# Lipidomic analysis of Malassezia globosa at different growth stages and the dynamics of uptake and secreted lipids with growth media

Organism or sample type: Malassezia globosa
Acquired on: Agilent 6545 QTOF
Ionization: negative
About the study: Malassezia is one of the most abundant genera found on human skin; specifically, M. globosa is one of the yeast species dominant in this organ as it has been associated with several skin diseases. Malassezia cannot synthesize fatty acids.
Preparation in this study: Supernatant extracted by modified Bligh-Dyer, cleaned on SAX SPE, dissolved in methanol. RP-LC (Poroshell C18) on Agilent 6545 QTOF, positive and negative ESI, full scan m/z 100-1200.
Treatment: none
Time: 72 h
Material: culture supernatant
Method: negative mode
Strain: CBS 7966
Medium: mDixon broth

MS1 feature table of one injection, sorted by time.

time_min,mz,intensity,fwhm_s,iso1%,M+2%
15.56,233.030,1.0e3,4,-,-
15.57,145.049,1.2e3,5,-,-
15.58,235.023,1.6e3,3,-,-
15.58,461.331,9.3e2,2,-,-
15.60,415.324,1.1e3,3,-,-
15.61,185.011,1.0e3,6,-,-
15.61,561.328,9.5e2,8,-,-
15.62,134.895,1.3e3,3,-,-
15.63,189.023,1.1e3,3,-,-
15.63,118.996,1.0e3,14,-,-
15.63,182.989,1.6e3,4,-,-
15.64,218.032,1.5e3,18,-,-
15.65,165.041,1.2e3,7,-,-
15.65,223.028,9.8e2,8,-,-
15.66,201.056,1.4e3,6,-,-
15.66,1241.281,1.3e3,4,-,-
15.66,313.079,9.8e2,7,-,-
15.67,231.016,1.1e3,6,-,-
15.68,1242.281,1.4e3,5,92,60
15.68,326.189,9.3e2,11,-,-
15.68,337.206,1.0e3,2,-,-
15.69,239.060,1.8e3,5,-,-
15.69,503.322,9.8e2,14,-,-
15.69,221.008,9.6e2,2,-,-
15.70,255.234,1.1e3,8,-,-
15.71,231.011,9.3e2,7,-,-
15.72,955.971,1.8e3,12,-,-
15.72,102.005,1.1e3,8,-,-
15.72,233.030,9.9e2,7,-,-
15.73,160.014,1.3e3,3,-,-
15.73,221.023,1.1e3,3,-,-
15.73,193.011,9.7e2,11,-,-
15.74,109.041,1.2e3,4,-,-
15.74,202.999,9.6e2,7,-,-
15.75,1153.267,1.4e3,5,-,-
15.75,262.039,1.2e3,3,-,-
15.76,1154.266,1.6e3,5,81,55
15.77,265.148,1.0e3,3,-,-
15.80,129.003,9.4e2,2,-,-
15.81,230.014,1.1e3,4,-,-
